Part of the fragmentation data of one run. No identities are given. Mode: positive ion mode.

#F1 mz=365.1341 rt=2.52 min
Mass | norm. int. %
365.1357 | 100.0
363.2311 | 9.8
333.3022 | 12.5
327.2229 | 23.3
326.2094 | 11.5
324.2021 | 10.5
321.1385 | 9.4
310.1104 | 10.5
305.2048 | 9.1
304.0114 | 10.6
283.0869 | 9.1
262.1258 | 10.1
243.1082 | 9.3
234.1504 | 10.8
226.9522 | 9.8
224.1015 | 9.8
219.0096 | 10.5
214.9777 | 9.6
208.0771 | 9.3
201.1256 | 9.8
193.0999 | 9.6
191.0118 | 11.0
184.8806 | 9.8
174.9815 | 10.8
167.0450 | 10.6
153.1263 | 12.0
151.0036 | 9.4
150.1036 | 11.5
147.1134 | 9.4
147.0773 | 11.3
144.9756 | 9.6
139.0750 | 10.5
131.0484 | 11.7
130.9973 | 13.0
106.0373 | 9.3
105.0673 | 9.8

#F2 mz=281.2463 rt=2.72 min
Mass | norm. int. %
255.1742 | 8.7
253.1640 | 8.2
249.0189 | 7.9
239.1423 | 9.6
225.1251 | 9.0
201.9809 | 8.2
199.1546 | 8.0
195.1162 | 7.5
191.1797 | 8.6
185.1296 | 7.5
181.1859 | 7.6
179.1475 | 8.7
177.1568 | 9.9
175.1053 | 8.4
170.1018 | 7.9
167.1464 | 13.5
163.1525 | 9.6
163.0878 | 7.5
151.0296 | 16.0
150.0278 | 17.8
149.0231 | 100.0
143.1078 | 7.6
139.1174 | 9.9
135.9680 | 7.5
135.1162 | 8.2
133.9705 | 7.6
128.9454 | 7.6
122.0366 | 8.2
121.1007 | 8.4
121.0279 | 9.9
119.0989 | 8.6
119.0837 | 12.3
111.1158 | 7.5
108.0921 | 13.9
107.0882 | 10.1
96.0891 | 8.3

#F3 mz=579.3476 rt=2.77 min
Mass | norm. int. %
579.3464 | 100.0
577.4271 | 16.1
577.3240 | 10.9
576.4161 | 16.1
575.9540 | 11.5
458.2436 | 11.5
455.0197 | 10.9
436.1060 | 13.1
408.3183 | 12.7
371.1791 | 11.5
352.0024 | 12.3
350.1439 | 12.9
344.2217 | 10.9
328.2185 | 11.1
327.2260 | 34.1
312.2449 | 11.1
307.0020 | 10.9
304.2428 | 12.5
302.2076 | 14.3
301.1460 | 20.8
297.2398 | 11.5
286.1478 | 12.7
277.2188 | 10.7
277.1445 | 11.5
275.0867 | 13.9
273.2272 | 13.1
270.0331 | 11.5
269.0443 | 10.9
262.1701 | 10.9
243.0784 | 11.9
239.0970 | 12.7
237.1156 | 12.7
228.1180 | 12.3
221.1233 | 11.7
214.0746 | 10.7
159.0084 | 11.7

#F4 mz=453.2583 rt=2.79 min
Mass | norm. int. %
453.2554 | 100.0
451.2737 | 11.2
451.1400 | 8.8
437.4314 | 9.7
410.4312 | 10.9
400.1510 | 9.0
395.2120 | 8.8
371.2141 | 11.9
371.1488 | 10.6
327.2473 | 10.7
317.2192 | 9.3
310.1761 | 9.0
300.9640 | 10.2
299.1057 | 9.0
289.1281 | 8.8
272.1408 | 9.3
255.1342 | 9.3
254.0495 | 11.1
251.1336 | 11.1
240.0016 | 12.1
233.1836 | 11.1
231.1966 | 9.0
227.0655 | 9.5
215.0763 | 11.6
210.8153 | 9.2
189.1615 | 8.8
187.0340 | 11.2
184.8776 | 17.5
184.0784 | 8.5
165.1116 | 11.2
161.1259 | 9.3
147.0288 | 9.3
140.0634 | 10.7
139.0724 | 9.3
135.1159 | 12.1
130.9753 | 12.5

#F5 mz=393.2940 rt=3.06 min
Mass | norm. int. %
393.2984 | 19.2
379.2190 | 12.8
349.1899 | 17.7
331.1778 | 10.1
286.9757 | 10.1
255.0644 | 10.7
253.0715 | 10.5
229.0708 | 10.3
227.0474 | 12.7
222.8352 | 10.5
217.8810 | 9.9
203.0127 | 11.9
195.0601 | 24.8
194.1284 | 9.9
189.0043 | 17.0
184.9802 | 16.3
184.8902 | 18.4
175.9976 | 10.7
174.9890 | 13.2
173.0120 | 10.1
171.0827 | 12.8
169.0116 | 11.9
167.0368 | 11.8
165.0299 | 10.1
160.9781 | 10.9
158.9959 | 10.7
151.0258 | 10.9
150.0252 | 25.7
149.0711 | 11.4
149.0224 | 100.0
143.0030 | 10.3
140.9871 | 10.3
132.9826 | 11.0
105.0283 | 9.8
95.0841 | 11.9
64.8911 | 11.0

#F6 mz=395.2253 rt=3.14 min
Mass | norm. int. %
349.1867 | 19.7
331.1727 | 31.4
315.1636 | 19.6
313.1660 | 21.2
209.0786 | 51.7
203.0161 | 22.8
201.0222 | 23.0
199.0245 | 39.0
198.9994 | 25.6
195.0668 | 20.7
193.0108 | 22.4
191.0177 | 30.5
189.0047 | 97.5
187.0201 | 34.7
185.0099 | 100.0
184.9837 | 46.8
181.0487 | 37.2
176.9871 | 31.2
174.9879 | 60.2
173.0098 | 70.1
170.9942 | 73.9
167.0365 | 44.8
160.9872 | 29.2
158.9937 | 60.6
158.9720 | 22.8
157.0142 | 40.7
156.9772 | 26.5
155.0327 | 19.8
152.9998 | 23.6
145.0113 | 28.3
143.0000 | 36.0
140.9897 | 28.9
139.0085 | 18.8
132.9942 | 27.9
130.9993 | 27.7
98.9741 | 20.4

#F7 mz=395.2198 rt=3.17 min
Mass | norm. int. %
393.2986 | 15.6
393.2103 | 14.9
349.1781 | 22.8
313.1638 | 36.9
213.0397 | 36.6
209.0795 | 15.6
203.0186 | 19.4
199.0222 | 25.5
199.0016 | 17.7
189.0046 | 51.5
187.0297 | 23.5
186.9822 | 24.6
185.0096 | 34.7
184.9849 | 24.0
183.0466 | 17.6
181.0491 | 26.0
177.0045 | 40.4
176.9852 | 38.6
175.9941 | 14.8
174.9895 | 100.0
173.9931 | 14.9
173.0093 | 62.1
170.9933 | 30.2
167.0352 | 14.5
160.9867 | 27.1
158.9940 | 43.8
158.9701 | 23.4
155.0377 | 18.1
155.0163 | 19.9
147.0083 | 25.6
145.0157 | 20.3
142.9982 | 29.2
140.9923 | 23.7
128.9609 | 18.4
126.9789 | 19.4
115.9625 | 18.1

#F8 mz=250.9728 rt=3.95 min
Mass | norm. int. %
245.8965 | 7.9
223.8946 | 8.1
205.9392 | 7.8
197.9540 | 11.4
197.8925 | 10.9
192.9078 | 8.4
190.0829 | 9.5
188.9703 | 13.0
187.9186 | 7.8
182.9033 | 8.1
171.9015 | 8.7
169.9084 | 9.5
167.9449 | 11.3
165.9621 | 8.7
161.0088 | 9.0
156.9860 | 9.8
153.9179 | 10.1
151.0803 | 9.0
146.9023 | 8.7
142.9733 | 8.9
138.0721 | 9.0
133.9696 | 32.2
131.9337 | 7.9
131.0857 | 18.9
130.9833 | 12.0
117.9565 | 10.6
116.9640 | 9.7
115.9600 | 100.0
114.9613 | 14.9
113.9659 | 19.2
100.0280 | 9.0
99.9882 | 15.4
97.9704 | 13.5
85.9646 | 10.6
84.0258 | 10.1
77.1102 | 9.4

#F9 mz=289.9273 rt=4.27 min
Mass | norm. int. %
267.0864 | 9.3
262.8897 | 9.9
247.8976 | 9.9
241.8756 | 10.7
241.1033 | 9.3
237.9083 | 10.9
234.9699 | 9.4
227.9533 | 9.6
211.9955 | 9.6
210.9169 | 10.6
205.9470 | 11.4
195.8725 | 10.4
178.9882 | 10.2
178.1488 | 11.5
176.9807 | 9.9
174.9609 | 12.3
174.9109 | 13.6
172.8614 | 16.2
172.1328 | 11.2
170.9171 | 9.6
162.9003 | 11.7
144.8898 | 11.0
142.0186 | 11.7
133.9689 | 22.2
133.0222 | 10.4
131.9788 | 9.3
131.9583 | 12.3
130.9237 | 9.1
128.8891 | 10.4
127.8839 | 15.9
126.9670 | 9.4
116.9805 | 9.4
115.9594 | 100.0
113.9641 | 24.2
112.9040 | 11.0
86.0638 | 11.5

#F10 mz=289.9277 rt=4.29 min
Mass | norm. int. %
287.2396 | 10.1
276.8777 | 12.6
256.2190 | 9.8
251.8722 | 9.1
250.9110 | 11.5
230.8985 | 9.8
225.9850 | 9.4
218.1020 | 9.1
217.1607 | 11.8
212.8673 | 9.3
209.9408 | 9.0
201.8823 | 8.8
194.1098 | 12.6
192.9009 | 12.0
190.8682 | 17.6
185.9013 | 11.8
182.9052 | 11.2
175.9112 | 10.7
174.8992 | 9.4
156.8862 | 17.5
155.0289 | 8.8
150.9966 | 9.3
147.9733 | 10.9
143.0936 | 9.3
141.9522 | 11.8
135.9287 | 9.3
134.9648 | 11.2
133.9721 | 29.4
127.8839 | 8.8
115.9596 | 100.0
114.9598 | 9.8
113.9646 | 9.8
112.9039 | 8.7
107.0490 | 9.0
102.0877 | 9.3
97.9943 | 12.8

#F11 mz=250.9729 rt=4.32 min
Mass | norm. int. %
245.0300 | 7.1
244.8994 | 6.7
225.9211 | 9.5
219.9822 | 6.9
216.9122 | 8.3
212.0131 | 7.4
209.9516 | 7.0
203.9382 | 9.3
198.1102 | 6.9
190.8615 | 7.1
188.9650 | 6.6
188.9290 | 9.2
185.9246 | 9.7
180.0990 | 7.6
174.8717 | 7.8
172.9817 | 6.5
170.8679 | 6.6
167.9151 | 12.1
166.9345 | 7.4
155.0292 | 7.0
149.0928 | 10.7
146.0768 | 8.9
144.9283 | 6.5
137.0017 | 7.0
133.9706 | 46.8
131.9653 | 7.6
121.9425 | 7.0
119.1534 | 8.9
117.9613 | 8.8
116.9764 | 6.7
116.0002 | 7.3
115.9601 | 100.0
113.9636 | 11.5
99.9820 | 9.0
97.9911 | 8.9
93.9753 | 7.8

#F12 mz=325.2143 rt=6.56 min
Mass | norm. int. %
325.2146 | 100.0
323.2449 | 11.1
323.2041 | 13.8
316.3419 | 11.2
287.0920 | 10.3
243.2350 | 11.6
238.8774 | 10.0
235.9005 | 10.7
233.9044 | 15.0
230.8688 | 11.4
217.9968 | 11.4
211.0562 | 10.3
205.1266 | 12.1
203.1811 | 11.1
202.9828 | 11.4
200.9968 | 11.1
192.9654 | 9.8
187.0798 | 13.4
185.1491 | 9.8
184.9841 | 10.5
180.8682 | 10.1
177.0841 | 10.7
168.0994 | 9.4
167.0056 | 11.4
163.1467 | 9.6
157.9835 | 9.2
152.9843 | 9.1
150.0263 | 9.2
149.0217 | 11.6
143.0845 | 13.6
141.9999 | 11.2
132.9674 | 13.4
129.0678 | 9.6
107.0801 | 9.1
103.9460 | 11.1
97.1092 | 14.3

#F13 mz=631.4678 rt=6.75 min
Mass | norm. int. %
602.0155 | 3.4
574.2128 | 3.4
488.9819 | 3.4
487.1025 | 3.3
472.1366 | 4.9
449.2319 | 4.2
447.2792 | 3.4
402.1239 | 4.0
384.6908 | 3.4
371.2315 | 3.8
351.0616 | 3.5
343.2066 | 4.2
335.2599 | 3.9
332.8425 | 3.5
330.2518 | 3.2
329.2653 | 7.4
329.2361 | 14.1
328.2327 | 28.6
327.2295 | 100.0
326.0418 | 3.5
325.3064 | 3.7
325.2181 | 3.2
321.2372 | 3.5
315.1513 | 3.3
287.7995 | 3.4
286.2268 | 3.9
284.7893 | 4.0
272.9299 | 4.2
232.2085 | 3.5
230.9381 | 4.5
203.9097 | 3.7
184.8866 | 3.4
155.0365 | 3.5
133.1002 | 4.9
130.0994 | 4.3
128.9570 | 5.2

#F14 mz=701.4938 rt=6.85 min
Mass | norm. int. %
686.5361 | 4.1
663.2017 | 4.5
623.6065 | 5.1
418.1814 | 4.0
403.2328 | 4.3
391.1898 | 5.1
387.3151 | 4.2
376.2462 | 4.0
375.2441 | 10.8
374.2978 | 5.2
374.2393 | 20.2
373.2328 | 100.0
373.1565 | 4.5
372.1857 | 4.6
371.2217 | 5.2
371.1622 | 7.5
351.2518 | 10.8
344.2347 | 4.3
343.1955 | 5.8
332.1901 | 4.9
328.3728 | 3.9
328.2292 | 18.3
327.3034 | 9.8
327.2271 | 69.4
313.2896 | 5.0
273.9949 | 4.3
258.1096 | 4.3
250.1405 | 4.2
237.1414 | 4.0
214.9171 | 4.0
203.1044 | 4.6
197.1850 | 4.3
184.0659 | 4.8
169.1624 | 4.9
147.0079 | 4.3
121.0638 | 4.2

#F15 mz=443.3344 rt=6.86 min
Mass | norm. int. %
443.3340 | 100.0
441.2852 | 6.5
405.2145 | 11.9
402.2116 | 6.5
399.2193 | 9.5
396.2145 | 6.7
373.2423 | 7.3
342.1211 | 7.3
336.3148 | 7.8
328.3105 | 6.7
328.2369 | 12.3
316.1966 | 8.7
313.0900 | 7.2
305.0321 | 8.3
302.1333 | 7.3
294.1877 | 6.9
275.1444 | 6.9
272.0964 | 6.4
271.0841 | 6.8
251.1318 | 6.8
249.0978 | 7.8
247.0378 | 7.4
225.1061 | 6.8
211.8972 | 7.2
199.0961 | 7.8
189.1051 | 8.8
184.0524 | 7.2
174.9820 | 6.5
168.0345 | 6.8
157.0602 | 7.3
154.0851 | 7.9
133.9800 | 6.8
123.1328 | 6.4
119.0865 | 7.2
114.1154 | 8.7
71.0649 | 6.5

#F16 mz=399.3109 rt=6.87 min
Mass | norm. int. %
399.3074 | 100.0
397.1924 | 12.2
383.1250 | 9.8
382.4173 | 9.6
380.1928 | 10.4
379.3040 | 12.5
357.1646 | 15.1
335.2694 | 10.9
309.1831 | 13.1
309.1459 | 10.9
308.2972 | 10.7
303.1569 | 9.6
300.1636 | 9.8
263.1477 | 10.7
249.2045 | 11.6
242.1231 | 9.5
233.0726 | 9.6
219.0691 | 9.6
213.0243 | 13.1
203.0364 | 12.0
198.9951 | 12.0
196.0061 | 9.6
184.1225 | 10.0
176.9987 | 11.5
173.0155 | 11.6
172.9972 | 12.4
169.0461 | 10.0
165.1738 | 12.0
165.1202 | 10.7
164.1026 | 9.3
160.9906 | 11.5
151.1433 | 9.6
140.9972 | 10.4
123.0424 | 11.6
122.1027 | 10.2
119.9031 | 9.8

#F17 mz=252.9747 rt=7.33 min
Mass | norm. int. %
251.0758 | 10.6
237.0686 | 9.5
231.9033 | 17.3
207.8892 | 18.0
206.9874 | 12.6
206.9416 | 9.2
205.0900 | 9.9
185.8696 | 8.8
184.9439 | 11.9
179.1085 | 11.7
170.0742 | 8.6
159.0348 | 8.3
158.9972 | 8.3
155.9715 | 8.8
155.0048 | 10.1
154.8662 | 8.8
153.0215 | 8.8
147.0445 | 11.0
145.1033 | 9.0
140.9929 | 12.8
139.9823 | 11.3
128.9596 | 10.8
120.9614 | 11.3
120.0537 | 8.5
119.9521 | 9.0
118.9604 | 18.7
117.9596 | 62.2
116.9706 | 12.0
116.0133 | 8.3
115.9962 | 8.8
115.9637 | 100.0
111.0827 | 11.5
100.9605 | 10.1
95.0829 | 11.5
93.9678 | 12.2
71.9846 | 10.3

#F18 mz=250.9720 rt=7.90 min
Mass | norm. int. %
248.0109 | 8.0
243.8718 | 6.1
242.8664 | 7.4
212.8680 | 6.9
208.0581 | 6.4
207.1759 | 6.1
207.1244 | 6.9
204.8849 | 6.5
199.0796 | 6.3
192.9048 | 6.3
190.8727 | 7.2
188.9716 | 6.6
185.1005 | 7.8
176.0726 | 6.3
170.9591 | 6.7
168.9197 | 13.4
168.8552 | 6.7
167.9178 | 8.4
166.9785 | 7.8
164.9800 | 6.5
162.9184 | 7.6
152.9549 | 6.4
150.0630 | 6.6
144.8878 | 7.9
137.9621 | 6.7
134.9252 | 6.3
133.9700 | 28.1
126.9247 | 7.1
124.0745 | 6.5
122.9655 | 8.3
117.9591 | 12.5
116.9625 | 6.1
115.9598 | 100.0
113.9625 | 12.5
98.9869 | 10.4
97.9907 | 7.6

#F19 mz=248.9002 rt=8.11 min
Mass | norm. int. %
243.8675 | 11.5
235.0676 | 10.5
231.0620 | 8.4
226.8932 | 9.4
214.9464 | 12.0
214.8531 | 11.9
207.1184 | 9.9
203.8843 | 8.4
200.8868 | 9.0
185.9225 | 9.4
184.9543 | 9.2
182.8974 | 8.0
179.8803 | 8.9
178.9272 | 9.4
170.9459 | 8.4
168.8679 | 9.2
167.9187 | 9.9
165.1181 | 14.2
159.9633 | 12.0
151.9760 | 11.5
149.9021 | 10.0
143.9917 | 8.2
141.8791 | 9.0
138.9490 | 9.0
138.1044 | 8.0
137.9550 | 8.4
135.9707 | 9.2
133.9692 | 17.9
126.0750 | 11.0
115.9587 | 100.0
114.9686 | 9.0
113.9626 | 19.1
108.1006 | 9.4
107.9291 | 10.2
99.9542 | 8.4
77.9957 | 10.0

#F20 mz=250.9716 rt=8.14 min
Mass | norm. int. %
243.8739 | 6.9
227.9663 | 7.0
226.9590 | 9.5
225.0107 | 6.4
224.9213 | 6.0
222.9254 | 6.2
200.8783 | 6.5
197.8919 | 6.0
196.0145 | 5.9
193.9827 | 5.9
190.9274 | 5.5
187.9535 | 6.0
187.0688 | 6.1
181.8987 | 5.7
174.9742 | 6.3
174.9117 | 5.5
170.9501 | 10.5
170.9326 | 5.7
166.9138 | 9.6
161.8619 | 5.7
160.9049 | 6.6
155.9785 | 8.8
152.9454 | 9.5
150.9187 | 6.4
149.9800 | 5.9
137.9689 | 7.0
133.9710 | 16.1
132.9719 | 5.4
118.9669 | 8.6
116.9643 | 10.8
115.9594 | 100.0
113.9636 | 13.7
99.9850 | 7.3
98.0103 | 6.3
96.9701 | 5.7
80.9262 | 6.0

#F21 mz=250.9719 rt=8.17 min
Mass | norm. int. %
235.8694 | 8.2
228.1580 | 7.4
221.9675 | 7.3
213.0269 | 7.7
211.9924 | 6.7
206.8893 | 8.3
205.8442 | 6.7
203.9380 | 7.7
202.8747 | 6.6
192.9088 | 6.7
191.0836 | 9.4
191.0644 | 9.4
185.9277 | 10.3
178.9162 | 7.3
177.9174 | 7.1
164.9897 | 6.8
163.8733 | 8.4
156.8961 | 6.6
155.0042 | 7.9
152.9484 | 7.0
147.9927 | 8.2
146.9107 | 7.3
139.9604 | 6.5
136.0145 | 6.6
134.9746 | 7.1
133.9702 | 38.5
127.8689 | 7.7
118.9190 | 8.0
117.9655 | 7.4
115.9597 | 100.0
113.9626 | 16.4
107.0572 | 6.5
98.9490 | 8.6
97.9845 | 8.2
97.9412 | 7.9
90.9060 | 7.9

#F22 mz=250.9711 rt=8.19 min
Mass | norm. int. %
236.9995 | 9.5
229.0469 | 8.4
211.9729 | 8.3
211.9078 | 8.6
201.8646 | 9.4
194.0039 | 13.1
192.9450 | 8.0
185.9253 | 8.4
177.9131 | 8.6
168.9187 | 13.1
167.9138 | 13.3
166.9225 | 11.2
165.1117 | 10.1
164.9968 | 10.0
163.0291 | 8.4
158.9760 | 8.6
157.0844 | 10.6
153.9857 | 8.4
153.1039 | 9.2
152.9439 | 8.6
144.9251 | 8.9
136.9057 | 8.0
135.9653 | 9.4
133.9978 | 9.5
133.9674 | 40.3
133.0354 | 9.1
131.9715 | 14.2
130.9777 | 9.1
118.9901 | 8.4
118.0035 | 12.1
116.9553 | 13.1
115.9595 | 100.0
114.9668 | 12.8
113.9626 | 26.4
97.9881 | 17.5
96.9422 | 10.0

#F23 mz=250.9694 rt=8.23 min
Mass | norm. int. %
230.8228 | 6.2
225.8921 | 5.7
222.8122 | 5.6
216.8918 | 6.0
211.9373 | 7.3
209.8682 | 6.4
208.9416 | 6.6
203.9441 | 7.1
201.8680 | 6.5
200.8666 | 5.3
199.9184 | 5.6
188.0266 | 5.4
185.9249 | 9.2
177.9099 | 5.4
176.9117 | 5.4
174.9344 | 5.9
174.9028 | 5.5
170.9646 | 5.4
156.9773 | 7.0
152.9445 | 5.6
134.9663 | 10.4
133.9693 | 11.1
131.9731 | 13.3
118.9970 | 6.8
118.9731 | 6.3
117.9599 | 5.6
116.9976 | 6.7
116.9626 | 7.6
115.9589 | 100.0
115.8651 | 5.6
113.9708 | 9.9
99.9856 | 5.3
98.9767 | 6.3
97.9902 | 13.3
75.9673 | 5.7
46.0470 | 5.4

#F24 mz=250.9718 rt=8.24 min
Mass | norm. int. %
231.8607 | 6.7
222.0807 | 6.6
215.8451 | 6.6
211.0592 | 8.0
206.9763 | 6.5
203.9400 | 7.2
203.8788 | 7.1
202.9206 | 6.8
190.9578 | 6.6
188.9579 | 7.1
188.9087 | 6.6
185.9240 | 8.5
173.8928 | 7.2
168.9147 | 11.1
167.9218 | 19.0
160.9353 | 6.6
152.9480 | 12.9
151.9829 | 6.5
149.9120 | 7.3
148.9765 | 6.5
146.8563 | 9.1
141.0211 | 8.2
138.9632 | 6.5
133.9693 | 50.5
128.8737 | 9.2
123.9616 | 8.1
118.9454 | 6.7
117.9595 | 13.4
115.9604 | 100.0
115.9399 | 7.3
114.9580 | 6.7
113.9626 | 14.2
106.9835 | 7.6
105.0331 | 7.7
99.9891 | 6.8
98.9908 | 6.8

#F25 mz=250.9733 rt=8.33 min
Mass | norm. int. %
241.8976 | 11.8
229.9937 | 10.5
227.1029 | 9.6
226.8873 | 9.5
223.9209 | 9.8
221.8288 | 10.3
219.0193 | 9.0
211.9784 | 9.1
203.9279 | 11.8
186.9290 | 9.0
177.1132 | 8.5
176.9440 | 8.7
172.9556 | 9.0
170.9550 | 9.5
167.9179 | 13.4
161.9253 | 11.4
159.0120 | 9.0
158.8917 | 9.3
153.0015 | 9.1
152.9843 | 9.1
152.9453 | 10.0
145.0264 | 9.3
139.9866 | 8.8
133.9711 | 27.8
132.9705 | 10.1
131.9750 | 9.8
123.9725 | 15.2
117.9948 | 11.4
116.9608 | 9.0
115.9596 | 100.0
114.9630 | 10.5
113.9630 | 16.8
99.9868 | 8.7
98.9908 | 11.8
97.9916 | 10.9
97.9651 | 8.5

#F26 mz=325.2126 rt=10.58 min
Mass | norm. int. %
325.2103 | 81.6
323.2653 | 14.3
323.1913 | 12.2
318.9234 | 13.0
257.1615 | 12.0
253.0121 | 13.5
243.8888 | 15.4
239.2085 | 11.7
238.8767 | 20.9
234.8994 | 15.6
231.2065 | 11.5
230.8892 | 13.0
212.9919 | 12.6
208.8809 | 12.2
199.0255 | 11.5
192.8819 | 11.5
189.0145 | 12.2
185.9906 | 13.9
178.9746 | 21.2
177.0307 | 14.3
173.0256 | 12.2
173.0073 | 12.8
168.0007 | 13.0
167.0333 | 12.4
161.0583 | 17.1
155.0312 | 12.8
149.1312 | 13.0
149.0220 | 100.0
145.1145 | 12.2
142.0066 | 12.4
141.9852 | 11.5
121.0286 | 14.5
110.1017 | 12.4
105.0399 | 15.6
95.9761 | 13.5
95.0843 | 12.2

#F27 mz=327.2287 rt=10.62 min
Mass | norm. int. %
327.2288 | 100.0
325.2177 | 11.2
317.8628 | 4.3
279.0580 | 4.0
274.1159 | 4.3
272.9127 | 3.9
267.7913 | 4.9
256.2622 | 7.6
251.1343 | 3.5
243.8843 | 4.1
236.8936 | 5.0
226.8715 | 3.5
217.8757 | 3.7
209.1797 | 3.8
202.0006 | 3.8
196.9758 | 4.0
193.8687 | 3.9
190.8307 | 4.1
189.0418 | 3.5
187.1036 | 3.8
186.0095 | 4.7
185.1295 | 3.9
185.0051 | 3.5
174.8685 | 3.7
158.9930 | 3.9
155.0312 | 3.6
150.1357 | 3.9
150.0318 | 3.7
149.1263 | 3.5
149.0244 | 4.7
137.1270 | 4.1
136.0792 | 3.6
135.9679 | 3.7
117.9605 | 4.3
117.0943 | 3.8
94.0791 | 5.1

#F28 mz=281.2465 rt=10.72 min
Mass | norm. int. %
267.1712 | 9.9
266.2589 | 9.4
247.2484 | 11.3
241.1594 | 10.1
240.2812 | 15.0
231.8906 | 12.6
223.1408 | 9.8
223.1065 | 9.9
221.1335 | 11.8
217.8785 | 22.1
199.0849 | 11.6
190.9164 | 10.1
173.1218 | 13.1
173.0235 | 10.1
172.9438 | 9.9
165.1662 | 9.4
164.9619 | 10.9
157.1041 | 16.3
151.1507 | 9.3
150.0273 | 13.1
149.0219 | 100.0
141.0894 | 10.9
139.1129 | 22.9
136.1144 | 9.8
135.1231 | 18.9
131.8671 | 9.6
119.0853 | 19.2
119.0428 | 9.9
116.0615 | 10.8
109.0969 | 29.8
107.0889 | 19.2
105.0411 | 10.8
97.0640 | 12.8
95.0893 | 12.8
95.0420 | 9.4
93.0718 | 10.4

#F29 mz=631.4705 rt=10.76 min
Mass | norm. int. %
576.0864 | 6.0
534.9956 | 7.0
409.1339 | 6.4
400.2289 | 6.2
379.1979 | 5.9
378.0955 | 6.5
364.9809 | 6.6
357.0122 | 6.7
355.0206 | 5.9
350.1907 | 6.0
343.2258 | 8.3
335.2659 | 5.9
335.2368 | 6.2
333.2380 | 8.3
329.1911 | 13.0
328.2296 | 22.8
327.2287 | 100.0
326.6834 | 6.1
326.2752 | 7.2
326.1567 | 6.7
312.9427 | 5.9
309.2754 | 6.4
305.2580 | 6.8
301.1978 | 7.0
301.0978 | 6.9
298.0152 | 6.7
281.1814 | 6.0
247.2004 | 7.5
242.8382 | 6.2
238.9940 | 7.6
230.1202 | 6.2
217.9497 | 6.4
177.1105 | 7.5
157.9184 | 8.4
130.0496 | 6.0
63.9041 | 6.7

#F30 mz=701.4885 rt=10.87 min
Mass | norm. int. %
685.3368 | 5.0
612.3484 | 7.5
584.1036 | 5.6
526.3488 | 5.2
520.5367 | 5.0
503.9144 | 6.4
438.2768 | 5.0
425.9514 | 5.6
375.2494 | 6.8
374.3056 | 6.4
374.2308 | 22.3
374.1406 | 6.0
373.2308 | 100.0
373.1302 | 6.5
372.2728 | 5.6
372.0696 | 5.0
371.2431 | 12.5
371.1610 | 6.7
359.2191 | 5.2
355.2795 | 6.2
352.0780 | 4.9
343.6587 | 5.3
342.2231 | 5.0
335.2466 | 5.7
328.2269 | 21.9
327.2242 | 78.9
322.0689 | 5.1
315.1151 | 5.3
305.2408 | 7.9
293.1615 | 6.9
270.2789 | 6.2
248.0786 | 5.9
212.1310 | 5.6
205.0632 | 6.5
184.8868 | 5.2
61.9894 | 7.7

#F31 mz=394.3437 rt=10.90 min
Mass | norm. int. %
394.3462 | 100.0
377.3376 | 6.5
357.2481 | 6.5
355.2256 | 11.8
355.1824 | 6.4
353.2045 | 7.9
351.2619 | 8.2
350.2307 | 6.6
332.2113 | 6.2
328.2307 | 6.3
315.1578 | 6.0
284.8123 | 5.7
257.1457 | 7.5
257.0697 | 5.7
241.1587 | 6.8
198.9612 | 6.5
195.0663 | 6.1
192.0658 | 7.5
190.1094 | 7.0
190.0902 | 7.5
184.8836 | 6.6
178.0558 | 6.4
174.9924 | 9.5
172.9878 | 6.6
169.0071 | 10.9
160.1289 | 6.1
158.9902 | 12.5
149.0269 | 6.3
148.8960 | 10.1
138.8573 | 6.0
134.0971 | 12.5
132.0449 | 7.8
129.9904 | 5.7
118.0686 | 5.7
105.0715 | 5.7
51.0462 | 5.5

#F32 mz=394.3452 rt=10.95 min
Mass | norm. int. %
394.3442 | 100.0
379.3112 | 17.0
377.2955 | 8.0
371.0972 | 8.4
356.2611 | 7.6
355.2198 | 8.7
353.2002 | 11.7
349.2946 | 8.3
346.1846 | 10.4
341.2134 | 9.3
339.1639 | 7.3
331.8748 | 9.1
328.2274 | 8.1
327.2163 | 9.1
323.2520 | 9.3
283.0943 | 7.7
281.0812 | 7.4
275.2399 | 8.1
253.0790 | 10.4
250.0083 | 8.0
217.8849 | 7.9
194.1182 | 7.7
191.0206 | 7.2
181.9442 | 7.9
174.9801 | 7.2
170.9917 | 10.3
159.1822 | 8.0
157.0153 | 8.1
155.0736 | 10.8
152.9984 | 9.6
148.1185 | 10.7
145.0201 | 9.6
140.9814 | 8.0
139.0051 | 8.1
121.1053 | 8.9
119.0882 | 9.4

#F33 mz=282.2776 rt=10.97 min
Mass | norm. int. %
280.1117 | 42.5
254.1580 | 45.1
247.2466 | 37.3
241.1530 | 37.9
241.0940 | 41.2
240.1563 | 37.3
239.1408 | 45.1
233.9073 | 62.1
230.8771 | 62.1
228.8981 | 54.9
228.2386 | 43.1
227.1368 | 37.3
213.1649 | 64.1
210.8787 | 51.6
202.8720 | 68.6
201.1245 | 43.1
197.0869 | 42.5
192.8726 | 100.0
183.1160 | 80.4
182.1101 | 46.4
181.1564 | 41.2
174.8637 | 41.8
172.0986 | 39.2
169.0984 | 67.3
159.0804 | 39.9
157.1082 | 47.7
147.1546 | 38.6
144.1130 | 43.8
143.0897 | 39.2
131.0804 | 62.7
130.9985 | 49.7
116.9760 | 44.4
108.0796 | 37.9
105.0734 | 36.6
96.0442 | 45.8
91.0500 | 46.4

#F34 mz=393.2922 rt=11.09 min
Mass | norm. int. %
349.2529 | 7.1
332.1783 | 6.6
303.2338 | 7.0
264.2510 | 6.8
257.1454 | 7.7
255.0746 | 11.4
243.0791 | 6.6
239.0609 | 14.7
216.7827 | 7.1
213.0411 | 7.8
212.1195 | 7.0
207.0655 | 6.8
195.0717 | 6.7
188.9979 | 12.2
185.0139 | 6.7
184.9898 | 11.9
180.9077 | 8.1
174.9925 | 15.5
173.0058 | 14.6
172.0230 | 7.0
170.9991 | 8.2
169.0043 | 6.7
167.0331 | 6.6
167.0123 | 7.2
165.0814 | 6.7
158.9886 | 10.2
151.0379 | 7.8
150.0239 | 11.1
149.0227 | 100.0
146.1508 | 7.8
145.0092 | 7.4
143.0028 | 7.8
134.0939 | 12.2
126.9846 | 7.2
125.9921 | 6.8
116.9830 | 11.7

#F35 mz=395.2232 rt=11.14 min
Mass | norm. int. %
367.2061 | 17.7
349.1859 | 22.9
331.1737 | 31.0
315.1636 | 28.3
314.1605 | 20.4
313.1650 | 44.7
243.0857 | 17.5
209.0807 | 24.3
203.0234 | 26.1
200.9937 | 26.3
199.0252 | 43.5
198.9992 | 34.0
195.0633 | 19.2
189.0033 | 100.0
187.0220 | 29.2
185.0408 | 19.8
185.0087 | 39.5
184.9839 | 25.7
181.0504 | 21.5
176.9876 | 26.3
174.9907 | 67.4
173.0117 | 56.1
170.9937 | 67.6
167.0365 | 29.0
160.9904 | 27.0
158.9924 | 68.2
157.0156 | 22.0
156.9800 | 24.7
155.0155 | 25.8
153.0314 | 32.1
145.0159 | 34.1
131.0008 | 17.7
127.9996 | 17.4
126.9676 | 25.3
116.9758 | 30.4
98.9623 | 26.3

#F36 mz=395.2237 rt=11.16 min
Mass | norm. int. %
367.1842 | 22.1
349.1866 | 36.2
331.1757 | 25.4
315.1628 | 21.9
313.1649 | 38.7
213.0424 | 24.0
203.0218 | 34.8
201.0345 | 21.6
201.0293 | 23.0
201.0038 | 26.7
199.0288 | 24.0
199.0015 | 30.3
195.0663 | 27.5
191.0150 | 24.8
191.0064 | 30.2
189.0059 | 61.3
186.9801 | 23.5
185.0090 | 64.3
184.9857 | 55.9
181.0507 | 42.8
177.0061 | 27.0
174.9895 | 100.0
173.0074 | 71.1
170.9951 | 94.1
167.0364 | 54.3
167.0117 | 19.8
160.9869 | 46.0
158.9929 | 66.4
153.0203 | 22.2
145.0162 | 24.1
143.0020 | 24.1
139.9995 | 19.7
130.9972 | 27.1
118.9768 | 20.2
116.9695 | 25.6
115.9632 | 22.5

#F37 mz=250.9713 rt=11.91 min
Mass | norm. int. %
245.1581 | 8.1
239.9542 | 7.0
232.8941 | 8.2
230.8873 | 8.6
227.9458 | 12.7
223.8974 | 8.1
204.9362 | 7.1
202.9293 | 7.2
188.9662 | 8.1
188.8788 | 6.6
186.8844 | 7.1
185.9806 | 7.1
185.0087 | 7.2
178.9222 | 7.2
176.9971 | 7.3
173.8667 | 8.8
171.9091 | 7.0
170.1130 | 6.8
167.9201 | 13.1
167.0084 | 6.8
166.0516 | 7.6
153.8980 | 6.4
152.9501 | 11.6
152.9280 | 6.8
142.9302 | 6.4
141.9646 | 7.7
133.9699 | 24.3
128.8738 | 7.2
126.9718 | 7.7
120.0841 | 7.3
117.9604 | 15.1
115.9601 | 100.0
114.9554 | 6.6
113.9652 | 7.7
110.9465 | 7.2
105.0352 | 8.1

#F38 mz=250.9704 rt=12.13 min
Mass | norm. int. %
244.8759 | 6.2
227.9540 | 6.3
227.8640 | 6.3
218.9336 | 7.3
217.9201 | 7.9
215.9057 | 6.7
210.9346 | 6.3
208.8898 | 6.3
202.8437 | 7.0
189.0011 | 6.8
185.9366 | 6.9
179.9148 | 8.7
178.0557 | 6.9
170.9600 | 13.1
168.9224 | 7.9
159.9153 | 8.8
156.8851 | 7.6
155.8567 | 7.7
153.9000 | 7.3
151.9820 | 13.1
151.0430 | 6.2
147.9226 | 6.4
145.0573 | 6.7
137.9614 | 6.0
133.9950 | 14.5
133.9698 | 52.2
131.9742 | 6.5
117.9921 | 8.3
116.9654 | 7.0
115.9595 | 100.0
115.8609 | 7.0
113.9651 | 8.6
111.9681 | 7.7
109.0968 | 7.9
108.9909 | 6.2
99.9899 | 6.9

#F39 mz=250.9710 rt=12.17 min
Mass | norm. int. %
227.9749 | 7.3
217.8349 | 7.0
213.9363 | 7.3
203.9476 | 8.6
200.8555 | 7.2
192.9465 | 6.8
190.0272 | 7.2
185.9197 | 9.0
183.8972 | 7.0
177.9116 | 7.4
177.8641 | 6.5
174.8950 | 10.2
167.9725 | 8.2
167.9442 | 8.1
167.9136 | 6.8
165.0025 | 6.6
160.8643 | 7.6
153.0208 | 7.4
152.9479 | 8.6
150.9844 | 6.9
149.0197 | 7.5
137.1295 | 7.8
134.9681 | 6.9
133.9689 | 37.6
133.0863 | 7.0
132.8846 | 7.0
131.0601 | 7.6
130.9827 | 6.9
117.9952 | 14.9
117.9602 | 23.6
116.9748 | 8.7
115.9593 | 100.0
113.9600 | 6.5
98.9985 | 7.8
97.9927 | 11.3
97.9707 | 7.2

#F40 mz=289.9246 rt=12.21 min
Mass | norm. int. %
268.0260 | 7.6
247.8474 | 8.4
245.9566 | 10.5
230.8925 | 10.5
221.0386 | 7.1
218.8710 | 11.0
209.1916 | 6.7
209.0306 | 8.5
208.8807 | 15.5
206.9837 | 7.0
202.9966 | 6.7
202.8936 | 8.9
200.8757 | 6.5
190.8700 | 6.6
180.8872 | 7.1
176.9912 | 7.4
172.8591 | 9.6
167.1260 | 6.8
166.0895 | 7.4
165.1379 | 9.6
158.9265 | 7.0
157.8944 | 9.9
156.8880 | 15.8
156.8646 | 7.8
151.9360 | 7.7
148.1161 | 8.9
144.8945 | 7.2
139.0074 | 6.5
133.9690 | 16.5
132.9625 | 7.7
127.8893 | 6.8
117.9996 | 8.1
116.9523 | 7.1
115.9575 | 100.0
114.9555 | 6.5
110.0685 | 6.5

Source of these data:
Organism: Homo sapiens
Instrument: maXis
Study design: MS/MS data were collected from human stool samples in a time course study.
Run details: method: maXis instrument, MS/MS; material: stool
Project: Human Stool Study from Human Stool
Keywords: Human, Time Course, Stool
